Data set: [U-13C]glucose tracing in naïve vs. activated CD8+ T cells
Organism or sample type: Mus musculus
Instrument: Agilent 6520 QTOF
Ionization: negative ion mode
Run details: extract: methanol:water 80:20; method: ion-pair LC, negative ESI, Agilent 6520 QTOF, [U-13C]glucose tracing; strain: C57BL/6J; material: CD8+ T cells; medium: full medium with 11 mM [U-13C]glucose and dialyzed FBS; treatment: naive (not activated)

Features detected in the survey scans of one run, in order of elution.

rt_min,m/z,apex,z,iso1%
6.58,800.709,1.4e3,-,-
6.58,560.790,1.3e3,-,-
6.58,248.964,1.1e3,-,-
6.59,89.042,1.3e3,-,-
6.59,254.926,2.3e3,-,-
6.60,328.880,1.5e3,-,-
6.60,102.956,1.2e3,-,-
6.60,373.125,1.8e3,-,-
6.60,306.898,1.6e3,-,-
6.60,147.030,1.2e3,-,-
6.61,166.017,1.1e3,-,-
6.61,134.865,2.3e3,-,-
6.61,193.026,1.9e3,1,17
6.61,226.982,1.6e3,-,-
6.61,723.777,1.1e3,-,-
6.61,565.814,2.7e3,-,-
6.61,957.970,2.4e3,1,24
6.61,603.816,1.5e3,-,-
6.61,111.014,1.2e3,-,-
6.61,448.840,1.1e3,-,-
6.62,404.873,1.8e3,-,-
6.62,394.845,1.7e3,-,-
6.63,132.945,2.4e3,-,-
6.63,426.856,1.3e3,-,-
6.63,352.901,1.7e3,-,-
6.63,102.957,1.1e3,-,-
6.64,274.887,1.7e3,-,-
6.64,156.925,1.5e3,-,-
6.65,287.050,3.3e3,-,-
6.65,111.016,1.7e3,-,-
6.65,289.057,1.5e3,-,-
6.65,292.069,1.5e3,-,-
6.66,625.878,2.2e3,-,-
6.66,193.027,1.9e3,-,-
6.67,363.980,2.5e3,-,-
6.67,647.861,2.2e3,-,-
6.67,236.015,1.3e3,-,-
6.67,435.037,3.4e3,-,-
6.67,168.026,1.9e3,-,-
6.67,598.964,1.3e3,-,-
6.67,386.973,1.2e3,-,-
6.68,204.003,3.2e3,-,-
6.68,576.981,2.9e3,1,22
6.68,359.046,1.8e3,1,31
6.68,479.004,1.7e3,-,-
6.68,147.154,1.3e3,-,-
6.68,129.028,1.3e3,-,-
6.68,669.845,1.1e3,-,-
6.68,269.977,1.5e3,-,-
6.68,767.819,1.4e3,-,-
6.68,696.936,1.3e3,-,-
6.68,206.002,1.2e3,-,-
6.70,567.976,1.9e3,-,-
6.70,250.010,1.8e3,-,-
6.70,198.038,1.3e3,-,-
6.70,310.084,1.2e3,-,-
6.70,687.936,1.1e3,-,-
6.70,448.016,2.7e3,-,-
6.70,665.953,2.1e3,-,-
6.70,785.912,1.4e3,-,-
6.71,404.054,2.4e3,-,-
6.71,643.972,1.5e3,-,-
6.71,621.994,1.5e3,-,-
6.72,524.015,1.3e3,1,41
6.74,259.091,2.0e3,-,-
6.74,223.049,2.3e3,-,-
6.74,74.025,1.8e3,-,-
6.74,379.048,1.2e3,-,-
6.74,304.135,1.2e3,-,-
6.74,295.966,1.2e3,-,-
6.74,114.991,1.4e3,-,-
6.74,295.970,1.1e3,-,-
6.75,478.828,2.6e3,-,-
6.75,176.009,2.2e3,-,-
6.75,119.043,2.0e3,-,-
6.75,274.887,1.8e3,-,-
6.75,254.026,1.2e3,-,-
6.75,305.996,1.9e3,-,-
6.75,477.927,1.9e3,-,-
6.75,394.846,1.4e3,-,-
6.77,266.904,1.2e3,-,-
6.77,136.862,1.1e3,-,-
6.77,232.943,3.3e3,-,-
6.77,102.956,1.6e3,-,-
6.77,180.973,1.3e3,-,-
6.78,248.964,1.8e3,-,-
6.78,956.976,1.5e3,-,-
6.78,352.901,1.2e3,-,-
6.78,132.867,2.0e3,-,-
6.78,358.869,1.3e3,-,-
6.78,174.946,1.2e3,-,-
6.78,306.900,1.1e3,-,-
6.79,156.925,1.7e3,-,-
6.79,254.926,1.7e3,-,-
6.79,560.831,1.1e3,-,-
6.79,320.913,1.6e3,-,-
6.79,298.929,1.2e3,-,-
6.79,148.983,1.1e3,-,-
6.80,226.980,2.2e3,-,-
6.80,200.954,1.5e3,-,-
6.80,298.933,1.1e3,-,-
6.80,108.012,1.1e3,-,-
6.81,440.870,1.1e3,-,-
6.82,114.994,1.3e3,-,-
6.83,189.988,1.9e3,-,-
6.83,192.017,1.4e3,-,-
6.83,273.970,3.0e3,-,-
6.84,484.076,1.9e3,-,-
6.84,253.995,1.8e3,-,-
6.85,611.862,1.1e3,-,-
6.85,71.014,1.5e3,-,-
6.85,611.868,1.1e3,-,-
6.86,393.930,3.1e3,-,-
6.86,331.014,2.2e3,1,18
6.86,548.951,2.1e3,-,-
6.86,193.026,1.5e3,-,-
6.87,349.966,2.4e3,-,-
6.87,526.968,1.2e3,-,-
6.87,252.992,3.0e3,-,-
6.87,267.072,2.1e3,-,-
6.87,513.887,2.0e3,-,-
6.88,192.022,1.1e3,-,-
6.88,275.088,1.5e3,-,-
6.89,491.906,3.3e3,-,-
6.90,134.868,1.5e3,-,-
6.90,314.119,1.2e3,-,-
6.90,189.989,1.9e3,-,-
6.90,226.981,1.2e3,-,-
6.90,221.998,1.7e3,-,-
6.91,192.019,1.2e3,-,-
6.91,696.762,1.4e3,-,-
6.92,284.915,1.2e3,-,-
6.92,185.075,1.1e3,-,-
6.93,198.917,2.6e3,-,-
6.93,226.980,2.2e3,-,-
6.93,221.051,1.9e3,-,-
6.94,154.928,2.1e3,-,-
6.94,132.945,1.6e3,-,-
6.94,283.053,2.2e3,-,-
6.94,232.944,1.4e3,-,-
6.94,174.947,1.1e3,-,-
6.95,982.992,1.6e3,1,29
6.95,192.022,1.1e3,-,-
6.96,189.051,2.2e3,-,-
6.96,306.076,3.3e3,1,20
6.96,433.073,3.1e3,-,-
6.96,384.981,2.8e3,-,-
6.96,300.089,2.0e3,-,-
6.96,267.069,1.2e3,-,-
6.96,203.020,3.5e3,-,-
6.96,477.009,2.3e3,-,-
6.96,574.994,1.6e3,-,-
6.96,205.018,1.4e3,-,-
6.97,617.130,3.6e3,-,-
6.97,128.039,2.3e3,-,-
6.97,181.038,2.0e3,-,-
6.97,295.049,1.9e3,-,-
6.97,574.187,1.6e3,1,42
6.97,455.030,1.3e3,-,-
6.98,1017.332,1.1e3,-,-
6.99,1159.096,1.3e3,-,-
7.01,479.189,2.4e3,-,-
7.03,427.151,1.2e3,-,-
7.05,767.207,1.2e3,-,-
7.06,513.148,1.6e3,1,27
7.07,410.101,1.4e3,1,28
7.09,513.146,1.6e3,1,29
7.10,248.052,1.3e3,-,-
7.10,246.046,1.3e3,-,-
7.10,409.104,1.7e3,-,-
7.11,500.172,2.0e3,-,-
7.11,362.106,1.2e3,-,-
7.12,114.016,2.5e3,-,-
7.12,1017.333,1.6e3,1,57
7.12,285.081,1.3e3,-,-
7.13,199.033,1.9e3,-,-
7.13,251.005,1.8e3,-,-
7.14,134.865,1.2e3,-,-
7.14,295.050,2.9e3,1,18
7.14,373.064,1.4e3,-,-
7.14,477.009,1.3e3,-,-
7.15,579.206,3.1e3,1,26
7.15,455.025,1.3e3,-,-
7.15,754.280,1.1e3,-,-
7.16,614.152,2.1e3,1,26
7.16,591.248,1.4e3,-,-
7.17,452.049,1.9e3,-,-
7.17,360.059,1.4e3,-,-
7.17,389.143,1.3e3,-,-
7.17,443.052,1.1e3,-,-
7.18,293.073,2.2e3,-,-
7.18,402.163,1.6e3,-,-
7.18,816.305,3.3e3,1,29
7.18,859.285,2.4e3,1,28
7.18,679.161,1.6e3,1,21
7.18,709.152,1.5e3,-,-
7.18,245.088,1.5e3,-,-
7.18,389.137,1.5e3,-,-
7.18,611.176,1.4e3,-,-
7.18,806.279,1.3e3,1,44
7.18,367.061,2.7e3,1,16
7.18,559.202,2.3e3,1,25
7.18,624.163,1.3e3,-,-
7.19,731.128,1.8e3,1,29
7.19,881.266,1.2e3,-,-
7.20,422.059,3.6e3,-,-
7.20,474.028,2.5e3,1,16
7.21,412.031,1.1e3,-,-
7.22,572.005,1.2e3,-,-
7.22,238.093,2.3e3,-,-
7.24,247.058,1.6e3,-,-
7.24,210.963,2.0e3,-,-
7.24,303.051,1.3e3,-,-
7.24,323.035,2.8e3,1,16
7.24,226.980,2.3e3,-,-
7.24,399.029,1.5e3,-,-
7.25,341.108,1.2e3,-,-
7.26,336.884,1.6e3,-,-
7.26,314.904,1.6e3,-,-
7.26,176.935,2.9e3,-,-
7.26,198.917,1.4e3,-,-
7.26,232.943,1.3e3,-,-
7.26,154.027,1.2e3,-,-
7.27,154.927,2.0e3,-,-
7.27,124.007,1.7e3,-,-
7.28,305.081,1.3e3,-,-
7.28,389.127,1.5e3,-,-
7.28,591.249,1.3e3,-,-
7.28,193.026,1.1e3,-,-
7.29,296.085,1.3e3,-,-
7.29,512.202,1.2e3,-,-
7.29,372.075,1.8e3,-,-
7.29,451.120,1.8e3,-,-
7.29,394.061,1.3e3,-,-
7.30,299.116,1.1e3,-,-
7.31,431.984,2.2e3,-,-
7.32,360.067,2.8e3,-,-
7.32,571.044,2.0e3,-,-
7.32,390.047,1.9e3,-,-
7.32,649.074,1.8e3,-,-
7.32,453.965,1.6e3,-,-
7.33,607.148,2.6e3,-,-
7.33,549.063,1.5e3,-,-
7.33,766.155,1.3e3,-,-
7.33,474.131,1.3e3,-,-
7.33,350.031,1.9e3,-,-
7.33,688.125,1.3e3,-,-
7.34,272.007,2.0e3,-,-
7.35,551.233,3.1e3,-,-
7.35,411.107,2.5e3,-,-
7.35,397.114,2.4e3,-,-
7.37,389.125,1.2e3,-,-
7.38,957.970,2.1e3,-,-
7.38,420.156,1.2e3,-,-
7.38,956.978,1.8e3,-,-
7.39,220.033,1.8e3,-,-
7.39,378.011,1.2e3,-,-
7.39,174.948,1.1e3,-,-
7.39,69.999,1.1e3,-,-
7.39,296.050,1.2e3,-,-
7.39,378.007,1.1e3,-,-
7.39,399.993,1.4e3,-,-
7.40,357.049,1.3e3,-,-
7.41,102.956,1.4e3,-,-
7.42,154.928,1.7e3,-,-
7.43,216.925,2.8e3,-,-
7.43,248.964,1.5e3,-,-
7.43,193.064,2.2e3,-,-
7.46,239.033,3.5e3,1,15
7.46,229.073,1.8e3,-,-
7.48,982.992,1.5e3,1,40
7.48,276.082,1.2e3,-,-
7.48,219.041,1.2e3,-,-
7.49,275.044,2.1e3,-,-
7.49,230.076,1.9e3,-,-
7.49,220.044,1.6e3,-,-
7.50,367.105,3.3e3,1,24
7.50,221.052,2.5e3,-,-
7.50,180.058,1.1e3,-,-
7.50,323.078,3.5e3,-,-
7.50,357.947,2.3e3,-,-
7.50,399.154,2.1e3,-,-
7.50,134.865,2.0e3,-,-
7.50,282.037,1.4e3,-,-
7.51,422.971,2.1e3,-,-
7.52,219.978,2.6e3,-,-
7.52,444.031,2.6e3,-,-
7.52,132.867,1.9e3,-,-
7.52,466.014,1.3e3,-,-
7.52,254.003,1.1e3,-,-
7.52,275.988,1.2e3,-,-
7.54,197.970,2.2e3,-,-
7.54,379.924,1.4e3,-,-
7.54,226.978,1.9e3,-,-
7.55,288.085,2.0e3,-,-
7.55,429.102,1.1e3,-,-
7.55,386.060,1.1e3,-,-
7.57,379.928,1.3e3,-,-
7.59,379.924,1.3e3,-,-
7.61,614.125,1.5e3,-,-
7.63,467.142,2.8e3,-,-
7.63,450.120,1.3e3,-,-
7.63,379.926,1.1e3,-,-
7.64,571.081,1.2e3,-,-
7.64,229.092,1.5e3,-,-
7.65,391.122,3.5e3,-,-
7.65,591.247,2.8e3,1,18
7.65,388.122,1.4e3,-,-
7.65,353.149,2.9e3,-,-
7.65,185.075,1.4e3,-,-
7.66,416.144,1.8e3,-,-
7.68,313.134,1.9e3,-,-
7.70,211.073,1.8e3,-,-
7.70,307.114,1.7e3,-,-
7.71,211.076,1.4e3,-,-
7.72,346.055,3.6e3,1,21
7.73,197.968,1.4e3,-,-
7.74,102.956,1.2e3,-,-
7.74,351.071,1.1e3,-,-
7.75,226.980,2.1e3,-,-
7.76,258.037,1.2e3,-,-
7.78,154.927,1.6e3,-,-
7.80,560.140,1.4e3,1,25
7.80,174.949,1.1e3,-,-
7.83,204.970,1.8e3,-,-
7.83,242.093,1.2e3,-,-
7.84,488.236,1.3e3,-,-
7.85,488.230,1.4e3,-,-
7.85,662.344,1.2e3,-,-
7.85,385.189,3.6e3,1,19
7.85,489.156,1.8e3,1,24
7.85,156.077,1.3e3,-,-
7.85,427.156,1.2e3,-,-
7.85,314.122,3.3e3,1,15
7.85,641.279,1.7e3,-,-
7.85,336.105,1.6e3,-,-
7.85,384.194,1.5e3,-,-
7.86,565.291,2.3e3,1,32
7.86,467.171,1.2e3,-,-
7.87,437.185,1.6e3,-,-
7.87,154.973,2.1e3,-,-
7.87,503.151,1.1e3,-,-
7.88,309.079,1.7e3,-,-
7.89,391.040,1.4e3,-,-
7.89,242.095,1.1e3,-,-
7.90,334.126,1.6e3,-,-
7.91,194.945,1.2e3,-,-
7.93,350.155,1.7e3,-,-
7.93,252.038,3.1e3,1,13
7.93,222.049,2.9e3,-,-
7.94,331.114,2.0e3,-,-
7.94,290.038,1.5e3,-,-
7.95,274.020,2.5e3,-,-
7.95,212.021,1.8e3,-,-
7.95,225.099,1.2e3,-,-
7.95,154.928,1.5e3,-,-
7.95,203.055,1.1e3,-,-
7.96,322.148,1.2e3,-,-
7.96,281.070,1.1e3,-,-
7.96,194.947,1.1e3,-,-
7.97,265.050,2.4e3,-,-
8.00,237.090,1.3e3,-,-
8.00,168.835,1.3e3,-,-
8.01,172.830,1.4e3,-,-
8.02,170.832,1.7e3,-,-
8.03,265.042,1.7e3,-,-
8.04,131.081,1.9e3,-,-
8.04,197.965,1.1e3,-,-
8.05,132.997,1.1e3,-,-
8.09,164.955,3.6e3,-,-
8.13,134.865,1.3e3,-,-
8.15,116.928,1.9e3,-,-
8.15,957.970,1.5e3,-,-
8.16,132.867,1.5e3,-,-
8.17,216.922,1.7e3,-,-
8.18,102.955,1.3e3,-,-
8.19,298.035,1.1e3,-,-
8.20,655.106,2.6e3,1,36
8.22,629.135,2.8e3,1,22
8.22,709.111,1.7e3,1,40
8.24,482.101,2.2e3,1,26
8.24,368.058,1.3e3,-,-
8.25,469.044,2.3e3,1,22
8.25,479.001,1.2e3,-,-
8.25,873.145,1.7e3,1,46
8.26,545.033,3.1e3,1,25
8.26,873.152,1.8e3,1,45
8.26,567.018,1.7e3,1,32
8.27,191.019,2.1e3,-,-
8.27,336.990,1.3e3,-,-
8.28,120.012,2.2e3,-,-
8.28,336.995,1.2e3,-,-
8.28,358.972,2.5e3,-,-
8.31,216.923,1.2e3,-,-
8.35,196.891,1.1e3,-,-
8.41,134.865,1.4e3,-,-
8.42,446.057,1.3e3,-,-
8.45,154.926,1.2e3,-,-
8.47,216.922,1.4e3,-,-
8.49,956.974,1.1e3,-,-
